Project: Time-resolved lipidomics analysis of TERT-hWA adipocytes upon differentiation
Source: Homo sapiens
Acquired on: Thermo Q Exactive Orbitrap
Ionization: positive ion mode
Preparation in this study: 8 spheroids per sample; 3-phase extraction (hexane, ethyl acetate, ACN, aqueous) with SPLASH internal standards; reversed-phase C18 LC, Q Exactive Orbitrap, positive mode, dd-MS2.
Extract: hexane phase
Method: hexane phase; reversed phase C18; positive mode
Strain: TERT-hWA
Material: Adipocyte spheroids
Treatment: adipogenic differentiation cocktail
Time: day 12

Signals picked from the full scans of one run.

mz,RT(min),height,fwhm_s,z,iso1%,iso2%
895.7144,22.10,8.3e4,21,-,-,-
626.2366,22.10,6.9e4,32,-,-,-
841.7246,22.10,6.8e4,14,-,-,-
708.5118,22.10,6.4e4,43,-,-,-
577.5391,22.10,5.9e4,16,-,-,-
286.2015,22.10,5.8e4,30,-,-,-
566.8896,22.15,4.3e5,357,-,-,-
961.8211,22.15,2.2e5,22,1,67,-
317.1150,22.15,9.4e4,24,-,-,-
570.4370,22.15,8.1e4,16,-,-,-
465.3774,22.15,5.9e4,13,-,-,-
933.8637,22.19,4.2e5,32,-,-,-
684.8043,22.19,7.7e4,277,-,-,-
320.3163,22.19,7.0e4,649,-,-,-
818.7820,22.19,6.2e4,187,-,-,-
982.8798,22.24,1.6e5,30,1,73,-
905.7606,22.24,1.1e5,64,-,-,-
709.8265,22.24,7.7e4,293,-,-,-
290.2847,22.24,6.8e4,649,-,-,-
583.8798,22.28,1.7e5,368,-,-,-
490.8701,22.28,1.6e5,309,-,-,-
344.8662,22.28,1.5e5,652,-,-,-
573.8510,22.28,1.1e5,317,-,-,-
477.3332,22.28,1.1e5,484,-,-,-
264.9286,22.28,7.9e4,94,-,-,-
538.8007,22.28,6.4e4,317,-,-,-
488.9559,22.28,5.5e4,16,-,-,-
369.3329,22.33,3.5e5,16,1,30,-
378.2490,22.33,3.0e5,936,-,-,-
330.2196,22.33,2.9e5,721,-,-,-
703.7099,22.33,2.5e5,16,1,50,-
696.6077,22.33,2.3e5,21,1,40,-
702.8644,22.33,1.9e5,315,-,-,-
988.9270,22.33,1.4e5,21,1,72,-
369.3208,22.33,1.3e5,11,-,-,-
904.7405,22.33,1.1e5,16,-,-,-
386.1520,22.33,1.0e5,718,-,-,-
344.1049,22.33,9.9e4,652,-,-,-
563.3707,22.33,8.7e4,676,-,-,-
369.3140,22.33,8.5e4,11,-,-,-
531.4784,22.33,6.3e4,24,-,-,-
288.1807,22.33,5.7e4,16,-,-,-
386.3785,22.37,4.1e5,16,1,35,-
447.3477,22.37,3.3e5,652,-,-,-
422.8824,22.37,2.2e5,312,-,-,-
681.4843,22.37,2.0e5,269,-,-,-
255.2322,22.37,1.7e5,724,-,-,-
257.2267,22.37,1.6e5,11,-,-,-
259.2423,22.37,1.4e5,11,-,-,-
287.2736,22.37,1.4e5,11,-,-,-
548.8293,22.37,1.3e5,304,-,-,-
658.6523,22.37,1.2e5,11,-,-,-
679.6271,22.37,1.0e5,11,-,-,-
626.8452,22.37,9.0e4,346,-,-,-
256.1758,22.37,8.7e4,793,-,-,-
1100.9794,22.37,7.4e4,27,-,-,-
536.8036,22.37,7.0e4,57,-,-,-
488.3957,22.37,6.8e4,13,-,-,-
326.3421,22.37,5.9e4,19,-,-,-
285.2983,22.37,5.8e4,24,-,-,-
388.3427,22.42,2.6e5,718,-,-,-
459.3030,22.42,2.2e5,716,1,33,-
546.8322,22.42,1.9e5,306,-,-,-
403.2332,22.42,1.5e5,227,-,-,-
668.6355,22.42,1.4e5,11,-,-,-
860.8078,22.42,1.2e5,19,-,-,-
286.2379,22.42,1.2e5,461,-,-,-
559.5181,22.42,1.0e5,86,-,-,-
616.8165,22.42,9.5e4,317,-,-,-
283.1904,22.42,9.4e4,713,-,-,-
427.8472,22.42,9.0e4,628,-,-,-
651.8678,22.42,8.8e4,253,-,-,-
298.2461,22.42,7.1e4,460,-,-,-
400.2334,22.42,6.6e4,46,-,-,-
446.8885,22.42,6.2e4,136,-,-,-
500.2436,22.42,6.0e4,21,-,-,-
556.8609,22.46,3.5e5,306,-,-,-
888.8387,22.46,1.7e5,13,-,-,-
614.8196,22.46,1.5e5,298,-,-,-
682.8073,22.46,1.1e5,312,-,-,-
263.0819,22.46,1.0e5,593,-,-,-
470.8127,22.46,8.1e4,633,-,-,-
694.8331,22.46,7.2e4,285,-,-,-
270.9781,22.46,6.7e4,280,-,-,-
262.0506,22.46,6.3e4,29,-,-,-
793.7119,22.46,5.6e4,13,-,-,-
314.2691,22.51,2.4e5,576,-,-,-
478.8447,22.51,2.3e5,312,-,-,-
944.8640,22.51,2.3e5,21,1,67,-
300.2900,22.51,1.5e5,1328,-,-,-
587.5489,22.51,1.0e5,122,-,-,-
298.3472,22.51,9.9e4,796,-,-,-
357.1476,22.51,6.8e4,24,-,-,-
414.1838,22.51,5.7e4,136,-,-,-
558.8579,22.55,1.2e5,346,-,-,-
416.3742,22.55,8.5e4,269,-,-,-
641.8389,22.55,8.2e4,309,-,-,-
838.8391,22.55,7.0e4,37,-,-,-
368.2919,22.55,5.5e4,21,-,-,-
962.9109,22.59,1.6e5,24,1,69,-
948.8959,22.59,1.0e5,13,-,-,-
383.3315,22.59,6.9e4,109,-,-,-
393.2984,22.64,1.6e5,147,-,-,-
750.7948,22.64,8.5e4,309,-,-,-
935.8821,22.64,7.6e4,13,-,-,-
359.2051,22.64,6.1e4,16,-,-,-
415.2730,22.68,6.6e4,298,-,-,-
752.7920,22.68,6.2e4,41,-,-,-
708.5131,22.68,5.7e4,82,-,-,-
325.2211,22.68,5.6e4,90,-,-,-
892.8335,22.73,2.9e5,46,1,59,26
862.8236,22.73,2.3e5,21,1,52,-
867.7791,22.73,1.1e5,19,1,57,-
923.8059,22.73,1.0e5,24,1,61,-
442.3026,22.73,5.2e4,13,-,-,-
374.0635,22.77,7.7e4,277,-,-,-
897.7892,22.77,7.0e4,27,-,-,-
406.2804,22.77,5.9e4,19,-,-,-
481.2850,22.82,5.8e4,255,-,-,-
447.9048,22.86,2.3e5,312,-,-,-
936.8962,22.86,1.1e5,14,-,-,-
828.8120,22.86,9.6e4,269,-,-,-
372.0664,22.86,8.0e4,269,-,-,-
984.8972,22.91,3.2e5,25,1,73,43
358.2510,22.91,5.9e4,57,-,-,-
634.8771,22.96,2.6e5,325,-,-,-
979.8112,22.96,1.7e5,19,1,64,-
989.8525,22.96,1.0e5,25,1,86,-
836.8085,23.00,2.9e5,17,1,57,-
576.5362,23.00,1.9e5,304,-,-,-
866.8181,23.00,1.7e5,25,1,53,-
841.7633,23.00,1.3e5,19,1,60,-
422.3270,23.00,9.9e4,351,-,-,-
322.1866,23.00,7.8e4,511,-,-,-
272.2588,23.00,7.1e4,655,-,-,-
378.9009,23.00,6.8e4,267,-,-,-
429.2410,23.05,2.2e5,269,-,-,-
311.2210,23.09,5.4e4,63,-,-,-
371.1632,23.09,5.4e4,19,-,-,-
953.7951,23.14,2.5e5,22,1,66,-
464.3744,23.14,1.9e5,665,-,-,-
317.1154,23.14,1.3e5,263,-,-,-
429.2619,23.14,5.0e4,14,-,-,-
305.1725,23.18,5.6e4,277,-,-,-
263.6849,23.23,6.5e4,22,-,-,-
1102.9975,23.23,6.5e4,11,-,-,-
267.2322,23.23,5.4e4,19,-,-,-
838.8407,23.27,6.0e4,130,-,-,-
462.1476,23.32,9.4e4,165,-,-,-
577.5398,23.32,7.1e4,261,-,-,-
430.2444,23.32,6.7e4,263,-,-,-
896.8022,23.32,5.7e4,44,-,-,-
666.6886,23.32,5.7e4,66,-,-,-
338.2326,23.32,5.3e4,58,-,-,-
341.1579,23.32,4.6e4,22,-,-,-
916.8719,23.36,1.7e5,16,1,68,-
972.8972,23.36,1.0e5,16,-,-,-
264.9288,23.36,6.0e4,148,-,-,-
465.3779,23.41,6.6e4,593,-,-,-
335.1750,23.46,5.3e4,119,-,-,-
334.8374,23.46,5.1e4,41,-,-,-
321.2059,23.46,4.7e4,27,-,-,-
515.8926,23.50,1.4e5,309,-,-,-
606.7882,23.50,5.6e4,145,-,-,-
288.1809,23.50,5.2e4,19,-,-,-
268.1994,23.50,4.7e4,60,-,-,-
277.1782,23.50,4.6e4,25,-,-,-
946.8814,23.55,1.3e5,27,1,64,-
927.7798,23.55,1.2e5,19,1,61,-
274.1650,23.55,5.6e4,95,-,-,-
317.3057,23.55,5.1e4,11,-,-,-
379.2531,23.55,4.4e4,25,-,-,-
624.8484,23.59,2.6e5,301,-,-,-
443.3351,23.59,7.6e4,303,-,-,-
384.3478,23.59,5.5e4,55,-,-,-
631.8102,23.59,5.3e4,66,-,-,-
303.2899,23.64,5.7e4,63,-,-,-
295.1520,23.64,5.1e4,30,-,-,-
674.7761,23.64,4.8e4,36,-,-,-
351.0998,23.69,1.1e5,258,-,-,-
274.1716,23.69,7.6e4,356,-,-,-
920.8658,23.69,6.7e4,35,-,-,-
890.8558,23.69,5.8e4,14,-,-,-
504.8486,23.69,5.6e4,38,-,-,-
330.1702,23.69,5.2e4,54,-,-,-
356.3892,23.69,4.3e4,16,-,-,-
570.4376,23.73,1.4e5,263,-,-,-
429.2619,23.73,5.6e4,44,-,-,-
434.7811,23.73,5.4e4,38,-,-,-
289.1779,23.73,4.7e4,22,-,-,-
276.2175,23.73,4.7e4,27,-,-,-
991.8681,23.78,3.5e5,19,1,71,-
1012.9283,23.78,8.6e4,25,1,67,-
368.4256,23.78,5.7e4,73,-,-,-
885.7901,23.82,1.9e5,19,1,59,-
1007.8419,23.82,8.4e4,14,-,-,-
389.2544,23.82,5.5e4,19,-,-,-
317.3055,23.87,5.0e4,16,-,-,-
894.8490,23.92,5.8e4,19,-,-,-
752.7921,23.92,5.3e4,135,-,-,-
